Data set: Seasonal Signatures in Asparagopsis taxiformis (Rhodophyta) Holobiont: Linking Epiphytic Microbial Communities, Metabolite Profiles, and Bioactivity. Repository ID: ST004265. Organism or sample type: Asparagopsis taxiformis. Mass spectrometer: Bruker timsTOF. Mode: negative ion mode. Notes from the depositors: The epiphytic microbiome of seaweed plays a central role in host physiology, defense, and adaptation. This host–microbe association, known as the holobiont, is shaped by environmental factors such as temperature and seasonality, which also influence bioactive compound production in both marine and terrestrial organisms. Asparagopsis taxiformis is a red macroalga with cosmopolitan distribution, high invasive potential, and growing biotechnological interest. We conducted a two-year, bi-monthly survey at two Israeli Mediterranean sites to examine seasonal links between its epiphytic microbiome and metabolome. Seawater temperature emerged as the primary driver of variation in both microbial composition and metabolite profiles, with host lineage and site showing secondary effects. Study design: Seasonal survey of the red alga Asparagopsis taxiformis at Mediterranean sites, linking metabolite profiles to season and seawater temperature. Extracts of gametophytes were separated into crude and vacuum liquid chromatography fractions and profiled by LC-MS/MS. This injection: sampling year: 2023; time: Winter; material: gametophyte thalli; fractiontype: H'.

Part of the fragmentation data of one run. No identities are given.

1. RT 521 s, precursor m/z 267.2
267.2; 100

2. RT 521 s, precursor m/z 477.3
477.3; 100,
477.4; 3,
477.3; 1,
457.7; 1

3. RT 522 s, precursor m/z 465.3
465.3; 100,
407.3; 9,
389.3; 3,
463.3; 1,
387.3; 1,
405.3; 1

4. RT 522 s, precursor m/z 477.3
477.3; 100,
477.4; 9,
466.9; 1,
433.7; 1

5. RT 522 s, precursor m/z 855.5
855.5; 100,
126.9; 29,
255.2; 26,
318.2; 21,
301.2; 18,
853.5; 17,
214.8; 15

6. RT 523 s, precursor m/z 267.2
267.2; 100

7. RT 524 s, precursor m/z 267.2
267.2; 100

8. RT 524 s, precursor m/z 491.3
491.3; 100,
489.4; 10,
126.9; 10

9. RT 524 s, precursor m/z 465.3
465.3; 100,
407.3; 28,
389.3; 5,
405.3; 2,
465.3; 2

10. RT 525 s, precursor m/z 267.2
267.2; 100

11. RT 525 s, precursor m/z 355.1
355.1; 100,
126.9; 86

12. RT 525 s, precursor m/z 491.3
491.3; 100,
255.2; 25

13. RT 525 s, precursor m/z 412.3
411.2; 100

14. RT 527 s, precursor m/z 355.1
355.1; 100,
126.9; 71

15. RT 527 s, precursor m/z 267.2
267.2; 100

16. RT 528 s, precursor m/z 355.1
355.1; 100,
126.9; 57,
335.3; 4

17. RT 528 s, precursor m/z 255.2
255.2; 100,
254.2; 67

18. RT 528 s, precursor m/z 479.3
479.3; 100,
477.3; 13,
126.9; 7,
479.3; 3,
408.6; 2

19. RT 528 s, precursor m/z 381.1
381.1; 100,
380.7; 25,
380.1; 24

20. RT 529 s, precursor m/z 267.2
267.2; 100

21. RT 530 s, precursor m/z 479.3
479.3; 100,
477.3; 1,
479.4; 1,
479.3; 1

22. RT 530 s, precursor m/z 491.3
491.3; 100,
491.4; 4,
255.2; 4

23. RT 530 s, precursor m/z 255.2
255.2; 100,
109.3; 14

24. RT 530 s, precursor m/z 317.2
317.3; 100,
317.2; 87

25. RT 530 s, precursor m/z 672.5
672.5; 100,
126.9; 36,
305.2; 30,
491.3; 14

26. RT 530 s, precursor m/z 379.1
379.1; 100,
192.2; 19

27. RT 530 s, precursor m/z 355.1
355.1; 100,
126.9; 63,
355.1; 7

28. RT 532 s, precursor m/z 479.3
479.3; 100,
477.3; 2,
327.2; 1,
479.2; 1,
126.9; 1

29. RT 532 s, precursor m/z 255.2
255.2; 100,
254.2; 16

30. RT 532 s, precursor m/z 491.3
491.3; 100,
126.9; 5,
295.1; 4

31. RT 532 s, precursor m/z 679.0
679.0; 100,
126.9; 24,
167.0; 10,
315.0; 9,
253.1; 8

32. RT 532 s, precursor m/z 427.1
126.9; 100,
427.1; 52,
365.2; 6,
363.2; 6

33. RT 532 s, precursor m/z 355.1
355.1; 100,
306.3; 24,
126.9; 13,
340.2; 7,
353.3; 6,
179.1; 5,
221.1; 4,
277.1; 3

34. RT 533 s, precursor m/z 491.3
491.3; 100,
126.9; 1,
491.4; 1,
200.9; 1

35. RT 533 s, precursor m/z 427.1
126.9; 100,
427.1; 60,
365.2; 4,
115.0; 3

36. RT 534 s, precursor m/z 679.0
679.0; 100,
126.9; 96,
167.0; 24,
677.4; 15,
679.1; 14

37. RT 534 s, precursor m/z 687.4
255.2; 100,
167.1; 47,
641.4; 46,
149.1; 39,
253.1; 37,
687.5; 34,
355.1; 30,
355.1; 28,
403.2; 28

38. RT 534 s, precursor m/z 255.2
255.2; 100,
254.2; 8

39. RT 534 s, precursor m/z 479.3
479.3; 100,
477.3; 11,
479.5; 4,
479.4; 4,
126.9; 3

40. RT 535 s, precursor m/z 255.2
255.2; 100,
237.2; 1
